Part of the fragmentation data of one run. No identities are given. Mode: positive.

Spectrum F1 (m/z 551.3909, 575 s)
strong (>30%): 551.392
medium (5-30%): 137.057 237.145 239.129 252.270 264.270 270.185 278.283 298.346 335.216 379.248 549.375
weak (<5%): 138.062 153.090 181.047 198.224 210.079 211.083 212.094 215.159 257.174 265.273 273.172 282.276 283.067 285.214 297.342 299.350 325.202 352.183 379.315 389.268 408.284 441.216 509.283 534.521

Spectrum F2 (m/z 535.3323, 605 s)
strong (>30%): 307.110 363.171 497.279
medium (5-30%): 251.046 308.115 364.176 419.233 420.240 441.217 475.298 498.283
weak (<5%): 282.279 299.311 325.117 365.177 421.239 442.219 476.306 495.261

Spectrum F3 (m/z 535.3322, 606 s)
strong (>30%): 307.109 363.171 419.234 497.278
medium (5-30%): 251.046 308.113 364.176 420.238 441.217 475.298 498.282
weak (<5%): 252.052 282.280 476.302

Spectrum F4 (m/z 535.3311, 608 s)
strong (>30%): 307.109 363.172 497.280
medium (5-30%): 251.047 282.280 308.112 364.176 419.235 420.239 441.221 475.300 498.282
weak (<5%): 299.304 365.177 476.300

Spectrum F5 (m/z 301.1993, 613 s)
strong (>30%): 301.197
medium (5-30%): 143.115 188.073 191.110 199.054 229.098 240.237 249.089
weak (<5%): 82.079 118.072 128.057 146.055 159.119 162.053 186.055 194.061 197.080 228.105 228.174 299.341

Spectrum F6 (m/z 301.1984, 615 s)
strong (>30%): 301.200
medium (5-30%): 78.044 85.103 97.064 159.069 161.093 175.061 186.053 206.126 214.089 255.158
weak (<5%): 200.072 221.192 228.101 299.145

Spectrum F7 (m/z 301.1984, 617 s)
strong (>30%): 301.197
medium (5-30%): 98.058 99.069 121.102 123.083 163.147 186.056 214.087 257.132
weak (<5%): 170.058 199.058

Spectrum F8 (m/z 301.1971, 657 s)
strong (>30%): 301.198
medium (5-30%): 127.112 134.070 159.118 160.135 175.064 179.108 200.039 228.100 255.156 299.218

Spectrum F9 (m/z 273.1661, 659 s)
strong (>30%): 273.167
medium (5-30%): 102.090 106.065 133.051 162.091 175.064 187.057 197.113 232.068 256.263
weak (<5%): 172.071

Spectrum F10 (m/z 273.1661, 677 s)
strong (>30%): 273.167
medium (5-30%): 146.065 159.064 160.075 163.047 175.060 176.064 199.094 232.055
weak (<5%): 211.066 212.076 228.098 230.142

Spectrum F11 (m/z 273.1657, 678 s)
strong (>30%): 273.167
medium (5-30%): 70.066 159.068 171.068 175.064 175.150 176.072 187.056 190.093 211.085 212.079 232.059

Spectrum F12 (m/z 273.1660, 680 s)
strong (>30%): 273.166
medium (5-30%): 172.077 175.060 232.062 255.177
weak (<5%): 121.073

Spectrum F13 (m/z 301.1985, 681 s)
strong (>30%): 301.198
medium (5-30%): 107.086 176.068 200.069 207.099

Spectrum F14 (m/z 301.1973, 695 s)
strong (>30%): 301.197
medium (5-30%): 240.162 255.155
weak (<5%): 178.045

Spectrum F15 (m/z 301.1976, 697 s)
strong (>30%): 301.198
medium (5-30%): 109.099 117.069 122.107 175.063 190.071 214.082 256.160
weak (<5%): 214.027

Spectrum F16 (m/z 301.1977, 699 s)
strong (>30%): 301.198
medium (5-30%): 107.086 117.070 160.133 165.067 167.176 212.237 255.153 256.160
weak (<5%): 198.122 240.232 282.212

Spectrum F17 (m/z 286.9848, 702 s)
strong (>30%): 146.059 175.062 186.055 188.072 200.070
medium (5-30%): 94.071 144.047 147.073 159.071 170.064 176.071 202.111 241.143 285.332

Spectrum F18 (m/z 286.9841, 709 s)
strong (>30%): 175.062 186.051
medium (5-30%): 114.061 130.065 147.065 151.109 155.069 157.080 162.050 174.052 186.119 187.059 188.071 189.078 229.107 240.236 256.724 285.336

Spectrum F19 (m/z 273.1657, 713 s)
strong (>30%): 273.165
medium (5-30%): 159.066 232.063
weak (<5%): 144.994 175.062 217.103 233.065 271.150

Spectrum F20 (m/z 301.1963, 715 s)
strong (>30%): 301.196
medium (5-30%): 118.075 123.116 149.117 157.048 240.229 243.153 244.109

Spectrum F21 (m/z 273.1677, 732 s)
strong (>30%): 273.167
medium (5-30%): 131.094 232.061
weak (<5%): 159.071 173.079 183.098 215.126

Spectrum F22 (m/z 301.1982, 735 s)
strong (>30%): 301.199
medium (5-30%): 111.047 117.069 157.084 255.155
weak (<5%): 139.074 159.115 226.223 299.186

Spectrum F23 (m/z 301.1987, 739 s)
strong (>30%): 301.198
medium (5-30%): 91.055 160.137 240.228 260.136

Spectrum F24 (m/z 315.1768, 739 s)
strong (>30%): 315.178
medium (5-30%): 100.074 122.097 127.037 174.049 181.083 208.062 212.074
weak (<5%): 233.070

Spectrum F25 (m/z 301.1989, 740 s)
strong (>30%): 301.198
weak (<5%): 105.071 118.070 123.078 174.012 185.080 256.132 260.159 270.152 299.349

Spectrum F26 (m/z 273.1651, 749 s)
strong (>30%): 232.059 273.167
medium (5-30%): 149.066 186.055 214.252
weak (<5%): 183.101

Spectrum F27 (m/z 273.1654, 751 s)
strong (>30%): 232.061 273.166
medium (5-30%): 107.968 144.990 147.091
weak (<5%): 106.088 149.118 155.141 159.074 189.079 201.046 215.092 231.127

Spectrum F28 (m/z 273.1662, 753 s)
strong (>30%): 232.061 273.166
medium (5-30%): 144.992 233.066
weak (<5%): 103.015 119.005 132.986 145.998 148.087 159.027 159.065 171.104 172.076 174.990 216.149 217.102 234.064

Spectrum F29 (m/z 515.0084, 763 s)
strong (>30%): 104.993 186.995 268.998
weak (<5%): 187.999 270.003

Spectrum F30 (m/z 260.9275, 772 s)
strong (>30%): 175.060
medium (5-30%): 136.039 145.058 147.068 148.058 160.076 188.070 197.073 215.086 242.188

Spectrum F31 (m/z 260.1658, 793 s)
strong (>30%): 260.165
medium (5-30%): 98.976 140.931 146.059 162.055 175.062 188.071
weak (<5%): 84.046 97.995 102.059 104.050 112.993 131.051 136.078 147.065 152.989 158.992 168.085 168.990 174.977 176.068 177.073 178.977 184.861 201.061 214.184 239.004 254.900

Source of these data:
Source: Pseudomonas aeruginosa
Acquired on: impact
Preparation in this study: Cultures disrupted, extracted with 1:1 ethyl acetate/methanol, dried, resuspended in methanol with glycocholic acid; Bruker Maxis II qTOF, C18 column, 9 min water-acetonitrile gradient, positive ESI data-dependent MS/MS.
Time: 72 h
Porcine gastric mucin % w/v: 0.5
Setting: static 24-well plate, 37 C
Medium: SCFM2 artificial sputum medium
Strain: PAO1
Title: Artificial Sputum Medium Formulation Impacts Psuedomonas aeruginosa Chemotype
